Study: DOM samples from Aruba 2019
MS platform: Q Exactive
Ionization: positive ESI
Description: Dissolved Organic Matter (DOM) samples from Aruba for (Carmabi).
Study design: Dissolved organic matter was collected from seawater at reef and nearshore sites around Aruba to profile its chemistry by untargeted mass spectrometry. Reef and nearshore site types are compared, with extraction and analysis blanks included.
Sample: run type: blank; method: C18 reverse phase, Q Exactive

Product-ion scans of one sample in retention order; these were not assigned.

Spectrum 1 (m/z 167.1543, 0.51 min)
83.0610 / 1,
84.9602 / 100,
102.9706 / 27,
107.0857 / 1,
120.9810 / 16,
125.0711 / 2,
125.9863 / 3,
138.9913 / 1,
139.1227 / 2,
143.9967 / 6,
167.1542 / 62

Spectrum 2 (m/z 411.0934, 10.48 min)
80.9484 / 71,
90.9772 / 37,
158.9641 / 11,
177.2133 / 6,
206.8939 / 7,
216.9227 / 40,
343.2244 / 7,
411.0938 / 100

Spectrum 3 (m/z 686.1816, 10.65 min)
91.0579 / 21,
167.0554 / 3,
223.0634 / 35,
225.0428 / 37,
225.0644 / 2,
227.0220 / 8,
268.9790 / 6,
275.0268 / 2,
281.0508 / 11,
283.0306 / 8,
285.0091 / 16,
297.0818 / 9,
299.0616 / 100,
303.0215 / 3,
315.3444 / 2,
352.1198 / 2,
355.0699 / 68,
359.0282 / 13,
371.1010 / 6,
373.0793 / 9,
422.7816 / 2,
429.0905 / 11

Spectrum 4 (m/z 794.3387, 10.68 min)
91.0547 / 8,
152.0622 / 32,
153.0699 / 64,
165.0699 / 7,
167.0856 / 17,
254.9624 / 8,
268.9784 / 27,
270.9578 / 6,
288.9681 / 13,
345.0097 / 43,
346.9888 / 11,
363.0197 / 15,
381.0296 / 5,
387.0536 / 14,
405.0096 / 49,
411.0931 / 5,
421.0406 / 100,
423.0198 / 63,
439.0524 / 22,
441.0299 / 31,
457.0611 / 6,
463.0886 / 59

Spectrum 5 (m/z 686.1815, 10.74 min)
75.0266 / 1,
91.0579 / 27,
149.0449 / 2,
167.0554 / 3,
223.0636 / 41,
225.0430 / 39,
227.0221 / 9,
229.0011 / 2,
267.0001 / 2,
268.9784 / 7,
281.0512 / 12,
283.0305 / 10,
285.0096 / 28,
297.0824 / 11,
299.0616 / 100,
303.0202 / 3,
341.0198 / 2,
355.0698 / 76,
359.0285 / 13,
371.1008 / 7,
373.0807 / 11,
429.0889 / 10

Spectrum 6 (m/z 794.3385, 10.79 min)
91.0547 / 9,
152.0621 / 34,
153.0698 / 73,
165.0700 / 11,
167.0854 / 20,
268.9781 / 25,
270.9588 / 6,
286.9893 / 5,
288.9691 / 12,
345.0092 / 43,
346.9894 / 14,
363.0201 / 20,
369.0469 / 10,
381.0305 / 5,
387.0564 / 10,
405.0095 / 56,
421.0409 / 100,
423.0198 / 76,
439.0515 / 22,
441.0322 / 31,
457.0659 / 7,
463.0874 / 65

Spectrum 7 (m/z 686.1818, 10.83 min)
91.0578 / 33,
93.0369 / 2,
114.0735 / 2,
167.0560 / 4,
223.0634 / 41,
225.0426 / 42,
227.0216 / 10,
266.9994 / 4,
268.9783 / 7,
281.0512 / 10,
283.0304 / 9,
285.0096 / 32,
297.0827 / 10,
299.0614 / 100,
303.0195 / 6,
341.0164 / 2,
355.0698 / 90,
359.0287 / 18,
359.1291 / 2,
371.1011 / 11,
373.0804 / 15,
429.0884 / 12

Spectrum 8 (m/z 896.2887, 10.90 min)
91.0579 / 31,
149.0448 / 18,
167.0554 / 27,
171.0473 / 4,
221.0843 / 7,
225.0428 / 21,
227.0223 / 5,
239.0947 / 15,
243.0864 / 4,
268.9782 / 3,
281.0507 / 14,
283.0304 / 5,
285.0100 / 10,
299.0618 / 100,
299.0949 / 27,
341.0172 / 4,
344.9762 / 14,
355.0702 / 13,
359.0280 / 36,
415.0371 / 11,
429.0887 / 12,
503.1065 / 7

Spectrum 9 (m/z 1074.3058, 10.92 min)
91.0579 / 100,
149.0444 / 22,
167.0553 / 31,
225.0424 / 24,
239.0954 / 11,
268.9778 / 18,
281.0523 / 12,
285.0092 / 61,
286.0108 / 15,
287.0074 / 19,
299.0616 / 78,
300.0624 / 16,
301.0589 / 15,
303.0197 / 14,
355.0691 / 79,
356.0702 / 32,
357.0683 / 29,
359.0283 / 56,
360.0279 / 30,
361.0263 / 25,
371.1014 / 16,
429.0897 / 20

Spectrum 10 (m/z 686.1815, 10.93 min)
91.0579 / 27,
142.1590 / 2,
149.0446 / 3,
167.0556 / 3,
223.0636 / 44,
223.0856 / 2,
225.0428 / 37,
227.0224 / 10,
268.9788 / 8,
281.0517 / 12,
283.0303 / 10,
285.0097 / 28,
285.0394 / 2,
297.0833 / 10,
299.0616 / 100,
303.0201 / 6,
341.0183 / 2,
355.0700 / 81,
359.0274 / 18,
371.1012 / 8,
373.0800 / 10,
429.0894 / 14

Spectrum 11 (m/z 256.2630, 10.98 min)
85.1019 / 13,
89.0603 / 26,
108.0938 / 7,
108.1012 / 7,
130.1590 / 10,
133.0862 / 16,
202.9597 / 8,
220.8121 / 8,
239.1491 / 25,
256.2626 / 100

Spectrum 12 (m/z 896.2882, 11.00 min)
91.0579 / 31,
149.0449 / 21,
167.0554 / 27,
171.0471 / 4,
221.0841 / 7,
225.0430 / 20,
227.0225 / 6,
239.0948 / 15,
243.0862 / 5,
281.0509 / 17,
283.0307 / 5,
285.0102 / 10,
299.0618 / 100,
299.0949 / 26,
341.0185 / 5,
342.9980 / 4,
344.9761 / 13,
355.0702 / 14,
359.0281 / 33,
415.0366 / 11,
429.0886 / 13,
503.1070 / 8

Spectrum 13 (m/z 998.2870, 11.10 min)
91.0578 / 74,
149.0448 / 19,
167.0553 / 26,
223.0634 / 14,
225.0427 / 24,
227.0224 / 5,
239.0948 / 11,
268.9782 / 19,
281.0508 / 10,
283.0303 / 7,
285.0095 / 65,
299.0615 / 78,
303.0203 / 11,
324.9866 / 7,
341.0175 / 8,
342.9968 / 6,
344.9759 / 7,
355.0698 / 100,
359.0282 / 70,
371.1010 / 20,
373.0805 / 13,
429.0887 / 28

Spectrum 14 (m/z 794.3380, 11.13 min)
91.0548 / 9,
152.0620 / 30,
153.0699 / 73,
165.0703 / 8,
167.0857 / 22,
254.9627 / 5,
268.9783 / 32,
270.9937 / 8,
288.9690 / 10,
345.0100 / 37,
346.9881 / 12,
363.0204 / 18,
369.0442 / 12,
387.0573 / 10,
405.0093 / 64,
411.0940 / 10,
421.0411 / 100,
423.0205 / 64,
439.0518 / 15,
441.0297 / 28,
463.0876 / 72,
515.0851 / 5

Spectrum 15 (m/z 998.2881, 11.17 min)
91.0578 / 87,
149.0448 / 19,
167.0554 / 29,
223.0631 / 13,
225.0428 / 28,
227.0229 / 6,
239.0950 / 12,
268.9785 / 21,
281.0501 / 13,
283.0310 / 9,
285.0096 / 62,
299.0617 / 76,
303.0213 / 12,
342.9977 / 9,
344.9778 / 7,
355.0698 / 100,
359.0280 / 68,
371.1011 / 22,
373.0799 / 12,
415.0367 / 5,
429.0890 / 31,
445.1206 / 6

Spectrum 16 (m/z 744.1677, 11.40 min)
91.0578 / 82,
114.0738 / 10,
149.0445 / 43,
167.0552 / 69,
221.0839 / 29,
223.0650 / 11,
225.0432 / 22,
239.0944 / 65,
281.0497 / 10,
283.0304 / 10,
285.0104 / 15,
299.0617 / 100,
344.9761 / 13,
355.0710 / 27,
359.0271 / 10,
400.9849 / 16,
402.9633 / 12,
415.0365 / 19,
418.9951 / 90,
460.9538 / 13,
489.0538 / 24,
534.9667 / 18

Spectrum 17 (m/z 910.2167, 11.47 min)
91.0579 / 100,
149.0448 / 42,
167.0554 / 63,
221.0838 / 10,
223.0634 / 22,
225.0425 / 23,
239.0954 / 20,
268.9779 / 15,
281.0508 / 13,
285.0095 / 50,
299.0617 / 78,
303.0203 / 9,
344.9764 / 18,
355.0697 / 95,
359.0283 / 76,
371.1017 / 17,
373.0789 / 12,
415.0367 / 25,
418.9955 / 42,
429.0884 / 23,
475.0045 / 21,
489.0564 / 12

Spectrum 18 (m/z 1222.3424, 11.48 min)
91.0579 / 100,
149.0447 / 22,
167.0554 / 32,
225.0420 / 19,
239.0956 / 11,
268.9785 / 11,
285.0092 / 48,
286.0101 / 13,
287.0078 / 11,
299.0619 / 59,
300.0636 / 14,
303.0211 / 13,
355.0693 / 68,
356.0705 / 23,
357.0674 / 22,
359.0288 / 56,
360.0291 / 19,
361.0285 / 13,
371.1015 / 11,
429.0881 / 13,
430.0903 / 13,
431.0867 / 11

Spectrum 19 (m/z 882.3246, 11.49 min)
91.0580 / 64,
149.0449 / 26,
167.0552 / 25,
169.0678 / 20,
225.0428 / 32,
225.0758 / 31,
237.0793 / 13,
239.0961 / 15,
243.0867 / 73,
245.0662 / 47,
268.9779 / 20,
283.0305 / 11,
285.0094 / 43,
285.0432 / 15,
299.0615 / 100,
299.0952 / 83,
303.0540 / 13,
344.9752 / 18,
355.0697 / 49,
359.0622 / 12,
418.9955 / 48,
433.0807 / 50

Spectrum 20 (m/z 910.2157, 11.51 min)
91.0579 / 94,
149.0453 / 38,
167.0554 / 48,
221.0838 / 9,
223.0624 / 23,
225.0431 / 31,
239.0953 / 16,
268.9783 / 14,
281.0512 / 13,
285.0096 / 49,
299.0618 / 77,
303.0209 / 11,
344.9769 / 19,
355.0698 / 100,
359.0278 / 59,
371.0991 / 19,
373.0812 / 20,
415.0369 / 25,
418.9952 / 42,
429.0872 / 25,
475.0039 / 20,
489.0542 / 16

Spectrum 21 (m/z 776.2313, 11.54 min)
91.0579 / 58,
149.0448 / 14,
167.0555 / 23,
223.0636 / 26,
225.0428 / 21,
268.9783 / 14,
281.0508 / 11,
283.0312 / 5,
285.0096 / 47,
297.0826 / 6,
299.0616 / 79,
303.0203 / 9,
341.0178 / 7,
342.9958 / 5,
344.9763 / 5,
355.0699 / 100,
359.0281 / 56,
371.1016 / 28,
373.0809 / 12,
415.0375 / 6,
429.0885 / 24,
445.1206 / 6

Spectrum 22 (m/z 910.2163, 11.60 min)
91.0578 / 100,
149.0448 / 42,
167.0553 / 57,
221.0847 / 9,
223.0636 / 19,
225.0427 / 26,
239.0944 / 23,
268.9785 / 13,
281.0508 / 11,
285.0092 / 48,
299.0620 / 79,
344.9767 / 17,
355.0697 / 99,
359.0280 / 60,
371.1003 / 12,
373.0808 / 18,
400.9867 / 10,
415.0372 / 22,
418.9943 / 56,
429.0868 / 16,
475.0026 / 21,
489.0572 / 16

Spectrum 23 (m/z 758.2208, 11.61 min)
91.0579 / 34,
149.0450 / 27,
167.0554 / 36,
221.0842 / 12,
225.0425 / 20,
227.0219 / 6,
239.0950 / 25,
241.2332 / 2,
268.9791 / 3,
281.0501 / 15,
283.0306 / 7,
285.0092 / 9,
299.0616 / 100,
324.9855 / 3,
341.0160 / 3,
342.9972 / 4,
344.9756 / 14,
355.0687 / 12,
359.0284 / 41,
415.0368 / 12,
429.0853 / 10,
503.1100 / 3

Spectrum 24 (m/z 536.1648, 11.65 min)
91.0578 / 13,
149.0448 / 20,
167.0554 / 26,
221.0844 / 3,
223.0636 / 4,
225.0428 / 6,
227.0209 / 2,
239.0949 / 7,
266.9989 / 2,
281.0508 / 13,
283.0301 / 8,
299.0616 / 100,
342.9975 / 1,
344.9762 / 17,
359.0282 / 7,
415.0367 / 9,
503.1072 / 2

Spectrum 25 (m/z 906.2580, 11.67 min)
91.0578 / 70,
149.0452 / 21,
158.9639 / 14,
167.0556 / 44,
221.0833 / 34,
225.0422 / 48,
226.9515 / 20,
227.0221 / 12,
239.0947 / 85,
268.9789 / 11,
281.0510 / 13,
285.0100 / 42,
299.0612 / 79,
341.0163 / 15,
342.9959 / 8,
355.0699 / 86,
359.0284 / 100,
373.0797 / 17,
415.0352 / 16,
418.9963 / 10,
429.0897 / 62,
443.2887 / 8

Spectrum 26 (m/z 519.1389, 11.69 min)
91.0579 / 22,
149.0449 / 24,
167.0555 / 31,
221.0853 / 3,
223.0638 / 3,
225.0431 / 5,
227.0226 / 2,
239.0945 / 7,
266.9987 / 2,
281.0509 / 12,
283.0307 / 14,
299.0617 / 100,
342.9984 / 1,
344.9764 / 21,
359.0277 / 8,
415.0364 / 7

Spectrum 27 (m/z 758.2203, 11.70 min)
91.0579 / 30,
149.0448 / 20,
167.0554 / 27,
221.0842 / 10,
225.0427 / 17,
227.0223 / 6,
239.0948 / 23,
281.0506 / 15,
283.0297 / 5,
285.0093 / 8,
299.0615 / 100,
303.0204 / 2,
324.9859 / 2,
341.0166 / 3,
342.9965 / 3,
344.9761 / 15,
355.0697 / 15,
359.0282 / 36,
373.0800 / 2,
415.0371 / 15,
429.0887 / 12,
503.1071 / 6

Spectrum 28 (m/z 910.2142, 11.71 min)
91.0578 / 100,
149.0448 / 40,
167.0554 / 61,
223.0642 / 21,
225.0424 / 27,
239.0950 / 19,
268.9785 / 15,
281.0511 / 13,
285.0098 / 51,
299.0615 / 78,
344.9767 / 29,
355.0701 / 78,
359.0284 / 49,
371.1012 / 14,
373.0820 / 10,
400.9847 / 13,
415.0370 / 29,
418.9950 / 49,
429.0893 / 17,
460.9537 / 10,
475.0029 / 14,
489.0548 / 11

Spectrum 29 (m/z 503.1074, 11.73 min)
91.0578 / 26,
114.0732 / 2,
149.0448 / 33,
167.0554 / 46,
190.0719 / 1,
221.0842 / 6,
225.0434 / 1,
239.0946 / 11,
266.9986 / 2,
281.0510 / 13,
283.0303 / 12,
299.0616 / 100,
324.9877 / 1,
341.0166 / 1,
344.9762 / 29,
359.0285 / 12,
415.0367 / 15,
503.1051 / 1

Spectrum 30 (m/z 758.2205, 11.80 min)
91.0579 / 37,
149.0448 / 23,
167.0554 / 33,
221.0841 / 11,
225.0429 / 22,
227.0220 / 5,
239.0948 / 27,
268.9782 / 2,
281.0508 / 15,
283.0302 / 6,
285.0095 / 9,
299.0616 / 100,
324.9853 / 3,
341.0173 / 4,
342.9969 / 3,
344.9762 / 16,
355.0697 / 14,
359.0283 / 37,
415.0364 / 14,
418.9962 / 2,
429.0886 / 12,
503.1069 / 6

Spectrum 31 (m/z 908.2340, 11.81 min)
91.0579 / 79,
149.0451 / 18,
167.0554 / 19,
223.0632 / 13,
225.0432 / 26,
227.0202 / 9,
239.0944 / 11,
268.9785 / 17,
281.0512 / 12,
283.0299 / 8,
285.0094 / 61,
299.0616 / 76,
303.0201 / 11,
341.0180 / 5,
342.9985 / 5,
355.0699 / 100,
359.0286 / 67,
360.0302 / 5,
371.1014 / 19,
373.0800 / 15,
429.0883 / 28,
431.0853 / 5

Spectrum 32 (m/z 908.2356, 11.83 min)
91.0578 / 74,
149.0446 / 15,
167.0555 / 19,
221.0841 / 5,
223.0636 / 17,
225.0427 / 25,
227.0221 / 8,
239.0944 / 6,
268.9781 / 17,
281.0506 / 13,
283.0295 / 7,
285.0094 / 60,
299.0616 / 78,
303.0199 / 12,
341.0177 / 7,
342.9964 / 6,
344.9753 / 5,
355.0698 / 100,
359.0282 / 66,
371.1013 / 18,
373.0797 / 11,
429.0887 / 24

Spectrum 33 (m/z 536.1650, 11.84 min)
91.0578 / 14,
149.0448 / 20,
167.0553 / 27,
221.0841 / 4,
223.0634 / 4,
225.0427 / 5,
227.0220 / 1,
239.0947 / 8,
266.9984 / 1,
281.0507 / 16,
283.0301 / 8,
299.0614 / 100,
341.0178 / 1,
344.9761 / 16,
359.0280 / 9,
415.0363 / 12,
503.1069 / 3

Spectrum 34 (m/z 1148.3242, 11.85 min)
91.0579 / 100,
149.0445 / 22,
167.0554 / 27,
223.0640 / 11,
225.0423 / 29,
239.0957 / 9,
268.9790 / 19,
281.0526 / 12,
285.0093 / 55,
286.0105 / 15,
287.0076 / 13,
299.0614 / 76,
300.0632 / 15,
303.0199 / 10,
355.0695 / 84,
356.0703 / 29,
357.0690 / 27,
359.0279 / 50,
360.0293 / 17,
361.0254 / 20,
371.1022 / 13,
429.0891 / 14

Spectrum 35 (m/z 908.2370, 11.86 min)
91.0578 / 66,
149.0449 / 13,
167.0554 / 20,
223.0634 / 17,
225.0427 / 23,
227.0226 / 6,
239.0950 / 6,
268.9783 / 17,
281.0508 / 11,
283.0303 / 6,
285.0095 / 54,
299.0616 / 73,
303.0201 / 12,
324.9867 / 4,
341.0174 / 6,
342.9970 / 6,
355.0697 / 100,
359.0282 / 60,
371.1010 / 21,
373.0799 / 13,
429.0886 / 25,
445.1199 / 5

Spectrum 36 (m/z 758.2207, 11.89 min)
91.0578 / 34,
149.0448 / 21,
167.0553 / 32,
221.0844 / 11,
225.0428 / 19,
227.0219 / 5,
239.0948 / 23,
268.9786 / 3,
281.0507 / 14,
283.0301 / 6,
285.0096 / 8,
299.0615 / 100,
303.0209 / 2,
324.9864 / 3,
341.0182 / 4,
342.9970 / 4,
344.9761 / 15,
355.0698 / 14,
359.0282 / 37,
415.0363 / 13,
429.0886 / 10,
503.1075 / 6

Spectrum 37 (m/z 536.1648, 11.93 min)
91.0578 / 12,
149.0448 / 18,
167.0554 / 24,
221.0842 / 3,
223.0636 / 4,
225.0428 / 4,
227.0219 / 1,
239.0948 / 8,
266.9983 / 1,
281.0506 / 14,
283.0303 / 6,
299.0616 / 100,
341.0180 / 1,
344.9761 / 15,
359.0280 / 9,
415.0365 / 13,
503.1067 / 4

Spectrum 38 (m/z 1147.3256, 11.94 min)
91.0579 / 100,
149.0446 / 21,
167.0550 / 32,
223.0643 / 13,
225.0428 / 29,
239.0951 / 11,
268.9772 / 22,
281.0515 / 17,
283.0302 / 10,
285.0098 / 69,
286.0092 / 23,
299.0614 / 72,
300.0618 / 23,
303.0198 / 19,
355.0698 / 83,
356.0694 / 42,
359.0282 / 70,
360.0285 / 25,
371.1024 / 14,
373.0806 / 17,
429.0892 / 23,
430.0875 / 11

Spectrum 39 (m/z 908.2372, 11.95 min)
91.0578 / 63,
149.0448 / 13,
167.0553 / 18,
223.0635 / 16,
225.0427 / 23,
227.0219 / 5,
268.9781 / 18,
281.0507 / 11,
283.0302 / 7,
285.0095 / 59,
297.0819 / 5,
299.0615 / 78,
303.0201 / 11,
324.9861 / 5,
341.0175 / 8,
342.9968 / 6,
344.9756 / 4,
355.0698 / 100,
359.0281 / 61,
371.1011 / 20,
373.0804 / 12,
429.0884 / 22

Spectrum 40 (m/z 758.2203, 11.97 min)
91.0578 / 34,
149.0447 / 22,
167.0553 / 30,
221.0842 / 10,
225.0428 / 21,
227.0220 / 5,
239.0948 / 24,
268.9783 / 2,
281.0506 / 14,
283.0307 / 6,
285.0097 / 9,
299.0615 / 100,
303.0203 / 2,
324.9844 / 3,
341.0172 / 5,
342.9989 / 3,
344.9762 / 15,
355.0696 / 12,
359.0281 / 36,
415.0361 / 12,
429.0884 / 10,
503.1051 / 5

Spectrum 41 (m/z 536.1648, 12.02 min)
91.0578 / 11,
149.0449 / 19,
167.0554 / 24,
221.0849 / 3,
223.0631 / 4,
225.0429 / 5,
227.0226 / 2,
239.0943 / 8,
266.9987 / 1,
281.0507 / 13,
283.0304 / 7,
299.0615 / 100,
344.9762 / 18,
359.0284 / 9,
415.0360 / 11,
503.1063 / 4

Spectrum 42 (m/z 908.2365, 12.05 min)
91.0578 / 66,
149.0449 / 12,
167.0554 / 18,
223.0638 / 20,
225.0430 / 25,
227.0212 / 7,
239.0936 / 7,
268.9782 / 16,
281.0513 / 11,
283.0297 / 9,
285.0095 / 60,
297.0831 / 5,
299.0614 / 77,
303.0194 / 11,
341.0169 / 8,
342.9983 / 5,
355.0698 / 100,
359.0280 / 62,
371.1010 / 21,
373.0807 / 13,
429.0883 / 24,
445.1198 / 5

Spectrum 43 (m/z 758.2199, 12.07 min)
91.0579 / 34,
149.0448 / 19,
167.0553 / 31,
221.0850 / 6,
225.0429 / 20,
227.0225 / 3,
239.0949 / 25,
268.9783 / 2,
281.0508 / 13,
283.0311 / 5,
285.0085 / 5,
299.0615 / 100,
342.9998 / 3,
344.9758 / 16,
355.0700 / 14,
359.0287 / 33,
415.0348 / 9,
429.0885 / 9,
470.0541 / 3,
502.5901 / 3,
503.1030 / 4,
519.2842 / 2

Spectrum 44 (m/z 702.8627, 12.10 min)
90.9771 / 42,
103.0305 / 2,
145.8909 / 2,
158.9640 / 52,
226.9513 / 100,
294.9382 / 4,
362.9260 / 14,
430.9141 / 5

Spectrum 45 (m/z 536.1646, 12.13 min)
91.0579 / 10,
102.0916 / 1,
149.0448 / 18,
167.0553 / 22,
221.0842 / 3,
223.0636 / 4,
225.0436 / 5,
239.0949 / 8,
281.0508 / 14,
283.0301 / 7,
297.0827 / 1,
299.0615 / 100,
341.0159 / 1,
344.9765 / 15,
359.0282 / 9,
387.6521 / 1,
415.0369 / 12,
503.1062 / 3,
505.9845 / 1

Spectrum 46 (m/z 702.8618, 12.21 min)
90.9771 / 41,
115.8896 / 2,
158.9640 / 50,
193.8807 / 2,
226.9514 / 100,
294.9394 / 3,
362.9268 / 13,
430.9155 / 3,
586.3954 / 2

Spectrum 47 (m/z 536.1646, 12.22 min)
82.0193 / 1,
91.0579 / 13,
149.0447 / 18,
167.0553 / 25,
213.8711 / 1,
221.0839 / 4,
223.0648 / 3,
225.0429 / 6,
227.0245 / 1,
239.0952 / 8,
281.0503 / 16,
283.0304 / 8,
299.0617 / 100,
299.3609 / 2,
326.9668 / 1,
341.0175 / 2,
344.9760 / 14,
359.0275 / 8,
415.0361 / 13,
426.9123 / 2,
433.0473 / 2,
503.1067 / 5

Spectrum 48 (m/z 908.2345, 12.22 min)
91.0578 / 74,
149.0452 / 16,
167.0553 / 16,
223.0639 / 17,
225.0428 / 21,
226.9527 / 7,
227.0230 / 7,
239.0956 / 6,
268.9788 / 14,
281.0500 / 13,
283.0304 / 8,
285.0092 / 53,
299.0611 / 75,
303.0203 / 6,
341.0191 / 6,
342.9997 / 7,
355.0698 / 100,
359.0279 / 65,
371.1019 / 22,
373.0803 / 12,
404.0282 / 7,
429.0880 / 20

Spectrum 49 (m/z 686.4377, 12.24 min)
91.0578 / 100,
149.0448 / 22,
167.0554 / 36,
221.0842 / 15,
225.0427 / 33,
227.0408 / 11,
239.0948 / 32,
241.0922 / 12,
285.0086 / 17,
287.0070 / 11,
299.0616 / 17,
301.0595 / 11,
355.0700 / 19,
356.0702 / 11,
357.0679 / 21,
359.0281 / 55,
360.0284 / 31,
361.0261 / 67,
429.0886 / 16,
430.0892 / 13,
431.0867 / 37,
686.4387 / 79

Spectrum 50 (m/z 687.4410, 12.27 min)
91.0578 / 51,
149.0452 / 8,
167.0552 / 15,
221.0850 / 7,
225.0430 / 11,
226.0445 / 8,
227.0409 / 8,
239.0951 / 15,
240.0968 / 8,
241.0912 / 9,
299.0615 / 7,
356.0715 / 8,
357.0688 / 8,
358.0697 / 7,
359.0279 / 15,
360.0293 / 24,
361.0270 / 31,
362.0279 / 20,
430.0876 / 9,
431.0850 / 14,
432.0858 / 19,
687.4421 / 100

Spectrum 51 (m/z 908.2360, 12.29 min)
91.0579 / 52,
149.0449 / 15,
167.0555 / 15,
223.0643 / 12,
225.0432 / 18,
227.0224 / 9,
268.9787 / 16,
281.0521 / 10,
283.0289 / 6,
285.0097 / 45,
299.0618 / 64,
303.0203 / 5,
324.9853 / 4,
341.0186 / 5,
342.9977 / 4,
355.0699 / 100,
355.1119 / 6,
359.0284 / 59,
371.1013 / 18,
373.0814 / 11,
429.0891 / 24,
445.1218 / 5

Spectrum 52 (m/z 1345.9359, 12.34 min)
327.0770 / 8,
383.1412 / 12,
384.1452 / 15,
439.2065 / 28,
440.2073 / 41,
441.2117 / 20,
495.2659 / 77,
496.2696 / 100,
497.2726 / 57,
498.2730 / 10,
551.3289 / 27,
552.3334 / 54,
553.3343 / 38,
554.3337 / 9,
607.3932 / 23,
608.3966 / 40,
609.3974 / 33,
610.3991 / 9,
663.4547 / 11,
664.4565 / 53,
665.4617 / 38,
666.4590 / 14

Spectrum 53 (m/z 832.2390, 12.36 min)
91.0578 / 64,
114.0738 / 5,
149.0451 / 23,
167.0554 / 37,
221.0845 / 24,
225.0425 / 25,
227.0224 / 9,
239.0950 / 62,
268.9790 / 12,
281.0515 / 11,
283.0296 / 7,
285.0096 / 47,
299.0612 / 98,
299.0944 / 5,
303.0198 / 11,
344.9773 / 16,
355.0700 / 100,
359.0266 / 25,
373.0807 / 13,
415.0383 / 12,
418.9950 / 12,
429.0886 / 8

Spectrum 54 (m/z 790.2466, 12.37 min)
91.0578 / 74,
149.0449 / 17,
167.0554 / 26,
223.0635 / 17,
225.0428 / 23,
237.0791 / 100,
239.0944 / 9,
268.9783 / 16,
281.0507 / 12,
283.0302 / 6,
285.0094 / 51,
299.0615 / 94,
303.0200 / 11,
341.0182 / 7,
342.9976 / 7,
344.9765 / 7,
355.0697 / 83,
359.0282 / 69,
371.1013 / 17,
373.0802 / 11,
415.0378 / 9,
429.0884 / 23

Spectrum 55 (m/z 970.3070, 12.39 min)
91.0579 / 45,
149.0449 / 16,
167.0555 / 24,
221.0839 / 10,
225.0429 / 24,
227.0229 / 6,
239.0950 / 29,
243.0868 / 8,
268.9781 / 10,
281.0509 / 10,
283.0306 / 6,
285.0099 / 30,
299.0616 / 72,
299.0950 / 36,
303.0206 / 5,
344.9774 / 11,
355.0698 / 100,
359.0281 / 25,
373.0777 / 12,
415.0363 / 8,
418.9942 / 8,
429.0885 / 9

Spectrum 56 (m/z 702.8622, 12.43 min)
90.9771 / 41,
158.9640 / 54,
180.1291 / 2,
226.9513 / 100,
272.1387 / 1,
294.9395 / 4,
349.3488 / 2,
362.9260 / 17,
430.9137 / 5,
570.9329 / 2,
576.8059 / 2

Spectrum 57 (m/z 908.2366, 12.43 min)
91.0579 / 67,
149.0450 / 14,
167.0554 / 19,
223.0638 / 19,
225.0432 / 24,
227.0218 / 8,
239.0947 / 6,
268.9778 / 17,
281.0504 / 12,
283.0309 / 5,
285.0096 / 60,
297.0831 / 5,
299.0619 / 87,
303.0195 / 11,
341.0172 / 6,
342.9983 / 9,
344.9780 / 6,
355.0698 / 100,
359.0281 / 64,
371.1017 / 17,
373.0804 / 13,
429.0887 / 24

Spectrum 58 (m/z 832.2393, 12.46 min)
91.0579 / 58,
149.0446 / 21,
167.0554 / 31,
221.0844 / 20,
225.0427 / 26,
227.0220 / 6,
239.0949 / 54,
268.9780 / 10,
281.0508 / 12,
283.0313 / 6,
285.0101 / 35,
295.1033 / 3,
299.0616 / 87,
303.0203 / 8,
341.0193 / 3,
344.9763 / 17,
355.0701 / 100,
359.0284 / 22,
373.0811 / 12,
415.0354 / 9,
418.9944 / 10,
429.0897 / 8

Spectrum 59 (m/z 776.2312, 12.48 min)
91.0579 / 63,
149.0449 / 15,
167.0555 / 24,
223.0636 / 28,
225.0426 / 23,
227.0238 / 7,
239.0956 / 5,
268.9780 / 13,
281.0519 / 11,
285.0096 / 54,
297.0815 / 8,
299.0616 / 82,
303.0205 / 8,
341.0178 / 13,
344.9773 / 5,
355.0697 / 100,
355.1117 / 6,
359.0286 / 54,
371.1023 / 27,
373.0811 / 10,
429.0887 / 26,
445.1195 / 8

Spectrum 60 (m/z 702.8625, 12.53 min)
81.8722 / 1,
90.9771 / 35,
158.9640 / 49,
226.9514 / 100,
294.9386 / 4,
315.2250 / 2,
362.9262 / 17,
374.7365 / 2,
430.9135 / 4,
498.2017 / 2

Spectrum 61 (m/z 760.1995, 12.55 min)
90.9770 / 7,
91.0577 / 34,
91.9475 / 5,
144.8473 / 5,
158.9646 / 8,
167.0556 / 9,
216.9219 / 5,
223.0639 / 40,
225.0424 / 35,
227.0222 / 10,
268.9786 / 15,
278.0461 / 5,
281.0492 / 12,
285.0099 / 33,
299.0616 / 90,
303.0206 / 11,
355.0698 / 100,
359.0294 / 15,
371.1012 / 21,
373.0830 / 10,
429.0865 / 15,
474.5503 / 5

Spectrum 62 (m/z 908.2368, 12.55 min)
90.9772 / 6,
91.0578 / 73,
101.9270 / 4,
112.9499 / 5,
149.0453 / 11,
167.0555 / 17,
223.0637 / 20,
225.0426 / 24,
226.9514 / 7,
227.0215 / 9,
268.9785 / 16,
281.0514 / 11,
283.0315 / 6,
285.0095 / 69,
299.0620 / 76,
303.0196 / 9,
342.9973 / 6,
355.0696 / 100,
359.0283 / 50,
371.1003 / 20,
373.0806 / 10,
429.0889 / 17

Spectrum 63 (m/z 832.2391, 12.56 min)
91.0578 / 77,
149.0446 / 27,
167.0552 / 45,
221.0848 / 25,
225.0432 / 36,
227.0228 / 5,
239.0950 / 63,
268.9792 / 10,
281.0512 / 10,
283.0304 / 8,
285.0095 / 51,
299.0614 / 100,
303.0204 / 8,
324.9853 / 5,
341.0165 / 5,
344.9763 / 23,
355.0694 / 99,
359.0289 / 33,
373.0807 / 11,
415.0397 / 8,
418.9964 / 10,
429.0902 / 11
